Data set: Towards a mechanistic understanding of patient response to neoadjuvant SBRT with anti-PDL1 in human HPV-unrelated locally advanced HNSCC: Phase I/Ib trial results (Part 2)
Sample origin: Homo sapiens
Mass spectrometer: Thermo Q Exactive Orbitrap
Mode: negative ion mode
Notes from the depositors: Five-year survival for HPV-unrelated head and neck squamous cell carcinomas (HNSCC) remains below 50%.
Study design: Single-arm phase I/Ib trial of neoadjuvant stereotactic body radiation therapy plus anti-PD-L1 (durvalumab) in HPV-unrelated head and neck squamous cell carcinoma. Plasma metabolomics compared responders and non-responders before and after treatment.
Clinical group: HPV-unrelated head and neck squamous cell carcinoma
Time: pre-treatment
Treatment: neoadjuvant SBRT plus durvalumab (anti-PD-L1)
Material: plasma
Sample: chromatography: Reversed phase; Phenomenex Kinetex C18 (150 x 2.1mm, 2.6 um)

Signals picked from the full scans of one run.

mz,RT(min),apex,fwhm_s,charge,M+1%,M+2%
269.212,3.87,1.5e4,6,-,-,-
308.855,3.87,1.1e4,4,-,-,-
129.018,3.87,3.3e4,17,-,-,-
133.013,3.88,4.4e4,11,-,-,-
150.888,3.88,3.9e4,7,-,-,-
118.898,3.88,3.6e4,8,-,-,-
147.029,3.88,3.3e4,10,-,-,-
262.819,3.88,2.6e4,8,-,-,-
202.928,3.88,2.4e4,6,-,-,-
176.935,3.88,1.7e4,13,-,-,-
152.885,3.88,1.6e4,4,-,-,-
273.942,3.88,1.6e4,7,-,-,-
152.082,3.88,1.3e4,21,-,-,-
124.058,3.88,1.1e4,2,-,-,-
109.003,3.88,9.5e3,7,-,-,-
101.932,3.88,9.1e3,2,-,-,-
111.007,3.89,7.9e4,15,-,-,-
329.030,3.89,7.4e4,16,-,-,-
143.914,3.89,5.0e4,9,-,-,-
171.909,3.89,3.3e4,8,-,-,-
299.044,3.89,2.9e4,9,-,-,-
309.856,3.89,1.7e4,7,-,-,-
80.010,3.89,1.5e4,16,-,-,-
96.983,3.89,1.5e4,19,-,-,-
153.066,3.89,1.3e4,4,-,-,-
146.054,3.89,1.1e4,2,-,-,-
314.858,3.90,1.1e4,4,-,-,-
178.883,3.90,9.5e3,2,-,-,-
193.023,3.91,4.1e4,14,-,-,-
84.020,3.91,1.3e4,6,-,-,-
119.931,3.91,9.9e3,4,-,-,-
299.958,3.91,2.1e4,8,-,-,-
256.846,3.91,2.1e4,17,-,-,-
200.949,3.91,1.8e4,12,-,-,-
184.985,3.91,1.2e4,14,-,-,-
353.010,3.91,1.2e4,14,-,-,-
98.974,3.91,1.2e4,5,-,-,-
296.820,3.91,8.7e3,2,-,-,-
138.889,3.92,9.8e4,11,-,-,-
184.954,3.92,6.5e4,9,-,-,-
214.859,3.92,6.1e4,10,-,-,-
346.993,3.92,5.6e4,16,-,-,-
290.945,3.92,4.7e4,8,-,-,-
173.008,3.92,4.3e4,13,-,-,-
240.076,3.92,3.0e4,10,-,-,-
334.797,3.92,3.0e4,12,-,-,-
244.939,3.92,2.7e4,9,-,-,-
342.798,3.92,2.1e4,10,-,-,-
260.818,3.92,2.1e4,14,-,-,-
153.867,3.92,1.7e4,4,-,-,-
306.857,3.92,1.6e4,10,-,-,-
134.059,3.92,1.5e4,7,-,-,-
110.071,3.92,1.4e4,19,-,-,-
248.939,3.92,1.3e4,7,-,-,-
120.895,3.92,1.3e4,8,-,-,-
211.073,3.92,1.1e4,6,-,-,-
236.887,3.92,1.1e4,3,-,-,-
177.902,3.92,1.0e4,3,-,-,-
217.853,3.92,1.4e5,9,-,-,-
78.958,3.92,1.3e5,13,-,-,-
285.083,3.92,1.1e5,17,-,-,-
100.984,3.92,6.7e4,20,-,-,-
196.894,3.92,5.3e4,10,-,-,-
161.099,3.92,3.0e4,8,-,-,-
316.779,3.92,3.0e4,7,-,-,-
93.000,3.92,2.1e4,14,-,-,-
98.965,3.92,1.8e4,7,-,-,-
372.808,3.92,1.4e4,7,-,-,-
90.008,3.92,1.4e4,3,-,-,-
103.029,3.92,1.1e4,15,-,-,-
341.795,3.92,1.1e4,3,-,-,-
279.232,3.92,9.6e3,4,-,-,-
201.088,3.92,9.2e3,7,-,-,-
218.852,3.93,3.8e4,9,-,-,-
176.894,3.93,1.4e4,12,-,-,-
147.019,3.93,9.2e3,27,-,-,-
252.100,3.94,1.1e4,4,-,-,-
237.089,3.94,1.0e4,3,-,-,-
227.104,3.94,1.0e4,6,-,-,-
210.078,3.95,1.4e4,20,-,-,-
140.964,3.95,1.2e4,6,-,-,-
292.837,3.95,4.7e4,7,-,-,-
236.817,3.95,2.0e4,7,-,-,-
138.894,3.95,1.9e4,13,-,-,-
199.850,3.95,1.6e4,8,-,-,-
216.012,3.95,1.3e4,4,-,-,-
175.079,3.95,8.2e3,2,-,-,-
234.819,3.96,4.7e4,6,-,-,-
174.946,3.96,3.0e4,36,-,-,-
339.796,3.97,2.5e4,12,-,-,-
66.010,3.97,1.7e4,16,-,-,-
235.820,3.97,1.3e4,5,-,-,-
172.070,3.97,1.1e4,6,-,-,-
213.185,3.97,1.1e4,4,-,-,-
312.927,3.97,1.2e4,12,-,-,-
338.795,3.99,4.8e4,10,-,-,-
337.796,3.99,4.3e4,10,-,-,-
336.795,3.99,2.2e4,12,-,-,-
368.985,3.99,1.3e4,19,-,-,-
113.059,3.99,1.1e4,8,-,-,-
